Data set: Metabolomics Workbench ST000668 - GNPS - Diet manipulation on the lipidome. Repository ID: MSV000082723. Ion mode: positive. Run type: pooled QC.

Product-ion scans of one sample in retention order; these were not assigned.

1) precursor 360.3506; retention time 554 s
40-100%: [360.3516]
10-40%: [163.0744	57.0711]
0-10%: [192.0165	167.9868	149.9784	85.1062	71.0876	55.0546]

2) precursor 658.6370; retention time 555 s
40-100%: [640.6238	360.3509]
10-40%: [383.3294]
0-10%: [163.0742]

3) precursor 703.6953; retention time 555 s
40-100%: [703.6935	687.5643	640.6241]
10-40%: [360.3492]
0-10%: [687.6392	383.3282	319.2202	184.0720]

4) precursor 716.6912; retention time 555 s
40-100%: [716.6878	703.6944	687.5671	640.6235	59.0627]
10-40%: [703.5667	360.3496]
0-10%: [687.6382	383.3266	369.3481	319.2265	184.0730]

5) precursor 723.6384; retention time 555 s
40-100%: [723.6340	716.6907	716.5850	715.5812	703.6957	687.5659	640.6240]
10-40%: [703.5702	360.3514	59.0624]
0-10%: [716.4885	703.7552	703.5418	687.6343	678.6807	600.5029	459.3536	433.3269	383.3320	370.3560	369.3459	319.2213	184.0699]

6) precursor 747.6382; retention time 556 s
40-100%: [736.6429	519.4388	439.3761]
10-40%: [747.6360	547.4706	491.4055]
0-10%: [723.6427	575.4998	521.4542	493.4217	465.3930	463.3746	437.3605	183.1735	59.0623]

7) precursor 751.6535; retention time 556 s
40-100%: [747.6343	736.6422	519.4400]
10-40%: [547.4730	491.4065	439.3772]
0-10%: [751.6533	747.7451	715.5840	687.5876	575.5016	524.4730	474.3673	465.3940	463.3780	437.3648	59.0624]

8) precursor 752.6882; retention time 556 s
40-100%: [747.6376	736.6389	519.4396]
10-40%: [752.6802	439.3762]
0-10%: [747.5312	723.6129	719.6002	715.5803	703.6893	640.6160	575.5020	547.4908	547.4677	524.4751	523.4646	493.4159	491.4096	465.4023	465.3862	463.3773	437.3565	370.3651	369.3499	88.1128	59.0638]

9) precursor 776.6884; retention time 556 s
40-100%: [776.6886	747.6394	736.6421	519.4385	439.3763]
10-40%: [752.6945	547.4725	491.4039	88.1129]
0-10%: [752.6565	752.6321	752.5618	751.6687	751.6497	751.6009	751.5698	747.5574	716.5792	640.6439	640.6190	575.5031	524.4721	523.4656	517.7872	465.3935	463.3738	437.3585	119.0261]

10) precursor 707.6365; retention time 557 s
40-100%: [369.3511]
10-40%: [696.5925	672.5748	671.5711	370.3546]
0-10%: [367.3352	303.2319	243.2093	161.1318	147.1159]

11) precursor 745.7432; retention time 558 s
40-100%: [741.5975]
10-40%: [745.7378	734.6364	370.3537	369.3504	88.1130]
0-10%: [739.2269	734.5697	707.6287	706.7067	706.6156	696.5958	672.5778	671.5759	461.3534	367.3369]

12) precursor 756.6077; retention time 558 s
40-100%: [756.6075	741.5960]
10-40%: [745.7454	734.6379	696.5859	672.5736	370.3524	369.3499]
0-10%: [745.5878	734.5560	707.6198	706.6253	706.5942	671.5706	551.5055	461.3582	373.2646	367.3307	355.2505	184.0738]

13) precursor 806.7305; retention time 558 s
40-100%: [777.6727	756.6044	741.5940]
10-40%: [777.6003	745.7426	734.6401	696.5834	575.4996	369.3503	184.0714	88.1129]
0-10%: [789.6508	756.5427	745.7185	745.6432	734.5682	707.6190	706.6141	702.6007	672.5754	671.5637	549.4882	547.4651	533.4177	397.3033	373.2598	370.3494	355.2508]

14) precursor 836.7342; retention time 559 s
40-100%: [836.7297	806.6934	806.5654	756.6006	741.5975	575.5004]
10-40%: [777.6696	777.5974	745.7389	734.6389	696.5792	603.5317	591.4919	577.5150	563.4619	549.4839	537.4506	523.4709	369.3524	184.0724]
0-10%: [819.6826	702.6016	671.5749	565.4811	551.5012	547.4682	521.4536	370.3570]

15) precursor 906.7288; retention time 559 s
40-100%: [906.7303]
10-40%: [836.7264	806.6919	806.5637	756.6018	741.5956	575.4993	563.4650	184.0722]
0-10%: [836.6608	836.6174	819.7032	777.6677	777.5988	745.7423	734.6387	696.5759	605.4744	591.4957	577.5115	565.4785	551.4952	549.4833	537.4468	523.4695	429.0878	369.3501	355.0687]

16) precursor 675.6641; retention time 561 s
40-100%: [640.6252	360.3513]
10-40%: [675.6631	642.2787]
0-10%: [658.6381	642.6653	642.4752	642.1088	642.0682	641.9114	641.6883	638.5784]

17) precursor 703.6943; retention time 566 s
40-100%: [687.5665	680.6186]
10-40%: [703.6937	369.3521]
0-10%: [640.6257	319.2241	301.2129	184.0730]

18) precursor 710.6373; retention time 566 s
40-100%: [687.5666	680.6179]
10-40%: [710.6368	703.6952	703.5627	369.3503]
0-10%: [675.5938	640.6262	551.5006	437.3626	370.3543	367.3372	319.2235	184.0724]

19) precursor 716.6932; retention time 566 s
40-100%: [710.6376	687.5653	680.6190]
10-40%: [710.5547	703.6943	703.5608	369.3517]
0-10%: [716.6860	710.7001	692.6412	647.5800	640.6206	551.5062	437.3610	411.3437	370.3521	367.3354	319.2229	301.2121	59.0621]

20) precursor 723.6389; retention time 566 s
40-100%: [723.6386	710.6376	687.5656	680.6185]
10-40%: [716.6855	710.5531	703.6923	369.3502	59.0627]
0-10%: [716.5842	703.6086	703.5735	703.5419	685.3537	680.7060	647.5754	640.6287	551.5076	551.4896	437.3630	426.4072	411.3502	371.3581	367.3347	342.2115	341.2148	319.2288	301.2139]

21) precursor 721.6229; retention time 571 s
40-100%: [717.5975]
10-40%: [721.6197	712.6415	495.4388	467.4084	439.3773]
0-10%: [551.5027	523.4728	59.0625]

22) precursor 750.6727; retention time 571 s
40-100%: [750.6700	717.5991]
10-40%: [721.6211	712.6429	495.4402	439.3770	88.1128]
0-10%: [721.4689	551.4999	549.4852	523.4730	477.3927	467.4072	453.3904]

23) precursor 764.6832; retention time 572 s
40-100%: [764.6757	758.5680]
10-40%: [750.6701	717.5995	547.4701	519.4395	467.4087	184.0729]
0-10%: [750.5566	721.6249	712.6423	603.5330	575.5035	549.4861	521.4562	495.4369	493.4245	491.4081	465.3925	439.3762	102.1278]

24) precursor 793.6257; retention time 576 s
40-100%: [769.6295]
10-40%: [779.6838]
0-10%: [793.6241	779.6083	760.5793	744.6210]

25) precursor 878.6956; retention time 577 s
40-100%: [878.6978	869.7183	864.7574]
10-40%: [869.6466	864.7013	806.7011	769.6270	591.4949	577.5170	565.4812]
0-10%: [864.6282	847.7188	822.7595	822.6561	806.5679	793.7028	793.6214	782.5661	779.6815	760.5822	597.4821	578.5186	552.5019	551.5014	549.4847	543.4368	519.4397	184.0725]

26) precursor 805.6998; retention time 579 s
40-100%: [795.6450]
10-40%: [805.6968	786.5959]

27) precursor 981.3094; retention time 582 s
40-100%: [964.7309	910.7501	866.7206	599.5010]
10-40%: [893.7170	874.7234	601.5161	504.1060	503.1060	430.0880	429.0876	355.0690	299.0603]
0-10%: [964.2508	860.7326	849.6943	831.7081	623.5017	597.4825	595.4688	575.5007	573.4841	571.4725	569.4525	359.0290	356.0705	300.0610	239.0948]

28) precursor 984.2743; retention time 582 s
40-100%: [981.2762]
10-40%: [984.2736	964.7288	910.7468	866.7163]
0-10%: [981.7581	893.7232	874.7697	874.6911	601.5174	599.5013	504.1042	503.1044	430.0872	429.0880	360.0270	359.0276	356.0695	355.0692	300.0608	299.0614	291.2315	239.0943]

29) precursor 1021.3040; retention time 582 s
40-100%: [984.2721	981.2709]
10-40%: [1021.3033	964.7288	910.7454	866.7223]
0-10%: [984.8613	981.7546	893.7148	874.7653	601.5112	599.5006	505.1038	504.1083	503.1040	433.0847	432.0875	431.0890	430.0879	429.0889	359.0298	356.0665	355.0694	301.0545	300.0614	299.0591	239.0959	59.0626]

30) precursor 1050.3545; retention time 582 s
40-100%: [1021.3019	984.2726	981.2719]
10-40%: [1050.3502	964.7263	910.7507	866.7178]
0-10%: [1021.8819	1021.8470	1021.7932	1021.7475	984.8236	981.7535	964.2517	893.7282	599.5010	504.1037	503.1096	430.0865	429.0903	373.0804	355.0679	299.0620	184.0741	88.1126]

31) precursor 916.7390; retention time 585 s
40-100%: [916.7457]
10-40%: [907.7441	899.7664	897.6936	617.5134]
0-10%: [892.7359	881.7556	645.4867	623.5012	621.4886	619.5282	619.4760	615.4969	605.5470	603.5340	601.5170	599.5044	597.4868	595.4716	579.5316	571.4720	337.2737	311.2585]

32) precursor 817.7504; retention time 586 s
40-100%: [800.6822	600.5058	599.5018	522.4583	521.4551	520.4431	519.4399]
10-40%: [799.6747	602.5207	601.5157	574.4905	573.4854	572.4731	571.4698	546.4584	545.4551	544.4431	543.4388	518.4263	517.4237]
0-10%: [815.0955	782.6673	576.5062	575.4996	548.4748	547.4681	261.2202	184.0728]

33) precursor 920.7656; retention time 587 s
40-100%: [920.7603	912.7697	601.5166]
10-40%: [895.7336	857.7239	599.5011]
0-10%: [885.7855	854.7197	842.7162	825.6932	615.4962	613.4814	605.5452	603.5299	597.4839	547.4705	545.4497]

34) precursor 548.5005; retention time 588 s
40-100%: [531.4210	475.4098	419.3515	167.0671	149.0574]
10-40%: [163.1122	121.0689]
0-10%: [475.4383	264.2736	264.2576	219.1773	107.0508]

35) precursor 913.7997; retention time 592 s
40-100%: [883.7424	835.6699	824.6768	602.5195]
10-40%: [896.7352	804.7056	604.5344	603.5322	601.5166]
0-10%: [878.7363	835.6026	824.7574	806.7153	806.5662	792.7023	626.5243	614.4866	600.5016	599.5035	577.5154	575.5015	547.4708	521.4523	519.4412	495.4372	493.4243	184.0728	88.1120]

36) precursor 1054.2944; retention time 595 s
40-100%: [1054.2944]
10-40%: [938.8071	923.7096]
0-10%: [1037.2677	921.7557	909.7559	899.7084	627.5323	603.5327	577.1244	503.1072	429.0884	415.0362	359.0291	355.0698	299.0628	295.1028	281.0508	239.0947	221.0838]

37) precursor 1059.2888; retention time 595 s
40-100%: [1054.2959]
10-40%: [1059.2925	355.0695]
0-10%: [1037.2622	938.8027	923.7758	923.7068	899.7079	503.1045	429.0880	359.0283	299.0606	239.0935]

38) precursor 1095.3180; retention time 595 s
40-100%: [1059.2882	1054.2942]
10-40%: [1095.3186]
0-10%: [1037.2642	938.8106	923.7783	923.7125	899.7043	503.1080	429.0856	357.0656	356.0717	355.0685	299.0610	239.0934	59.0619]

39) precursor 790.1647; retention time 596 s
40-100%: [184.0731]
10-40%: [577.5276	551.5032	549.4678	523.4856	523.4722	517.4193	185.0757]
0-10%: [773.6642	772.7626	575.5113	492.5070	491.3972	313.2761	186.0761	135.1139	125.0035	123.1120]

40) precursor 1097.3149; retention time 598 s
40-100%: [862.7531	551.4993]
10-40%: [1097.3171]
0-10%: [845.7165	603.5312	589.4800	577.5173	575.5007	549.4839	59.0618]

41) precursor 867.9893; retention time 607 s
40-100%: [852.7047	832.7324]
10-40%: [852.7801]
0-10%: [815.7130	587.5044	575.4977	573.4854	561.4853	559.4703	547.4649	537.4858	535.4684	533.4546	88.1129]

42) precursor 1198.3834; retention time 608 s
40-100%: [990.8425	940.8237	875.7047]
10-40%: [1198.3928]
0-10%: [88.1129]

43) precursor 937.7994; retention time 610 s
40-100%: [937.7914	908.7671	878.7231]
0-10%: [891.7365	890.8245	864.8048	864.7081	858.7484	826.6917	649.5160	635.5020	623.5044	611.5024	609.4803	589.5159	587.5015	575.4971	563.5004	561.4851	59.0630]

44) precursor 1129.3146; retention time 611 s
40-100%: [1129.3104]
10-40%: [954.8422	937.7903]
0-10%: [1125.6798	1112.2842	954.7359	908.7629	890.8337	878.7239	504.1046	503.1052	430.0878	429.0876	415.0335	373.0818	369.1219	360.0246	359.0275	356.0702	355.0691	300.0609	299.0606	295.1024	239.0943	225.0420]

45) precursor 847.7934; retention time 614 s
40-100%: [602.5187	576.5022	575.4996	574.4872	573.4845	550.4863	549.4839	548.4722]
10-40%: [830.7269	601.5159	552.5048	547.4690]
0-10%: [845.0350	812.7165	604.5327	578.5179	577.5150	551.4994	313.2722	263.2357]

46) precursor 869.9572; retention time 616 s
40-100%: [808.7358]
10-40%: [563.5001	549.4822	537.4852	535.4707	523.4697	509.4551]
0-10%: [808.5803	591.5298	577.5197	565.5182	551.5038	521.4526	184.0726]

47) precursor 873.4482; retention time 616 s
40-100%: [856.7418	600.5032	599.4995	576.5021	575.4990	574.4883]
10-40%: [838.7343	602.5184	601.5173	578.5192	577.5159	573.4855]
0-10%: [870.9717	855.7402	808.7366	604.5345	549.4865	339.2879	337.2725	314.2756	313.2729	264.2393	263.2363	262.2238	261.2206	245.2249	239.2359]

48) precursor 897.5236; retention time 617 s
40-100%: [877.7229	576.5051]
10-40%: [880.7435	624.5038	623.5005	600.5040	578.5188	575.5013	552.5043	551.5007]
0-10%: [894.8879	626.5197	602.5204	601.5161	599.4998	598.4887	597.4849	577.5164	550.4869	549.4849	313.2729	287.2360	269.2261	203.1786]

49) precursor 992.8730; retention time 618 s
40-100%: [956.8600	942.8434]
10-40%: [992.8591]
0-10%: [956.7635	939.7608	913.7902	88.1127]

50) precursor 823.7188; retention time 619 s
40-100%: [578.5210	550.4897	549.4863	524.4743]
10-40%: [577.5172	552.5051	523.4708]
0-10%: [806.7258	551.5007	522.4569]

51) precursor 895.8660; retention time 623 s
40-100%: [863.7773]
0-10%: [860.7626	604.5267	603.5240	590.5131	589.5099	578.5168	577.5111	576.5036	566.5113	565.5084	564.4997	563.4967	88.1134]
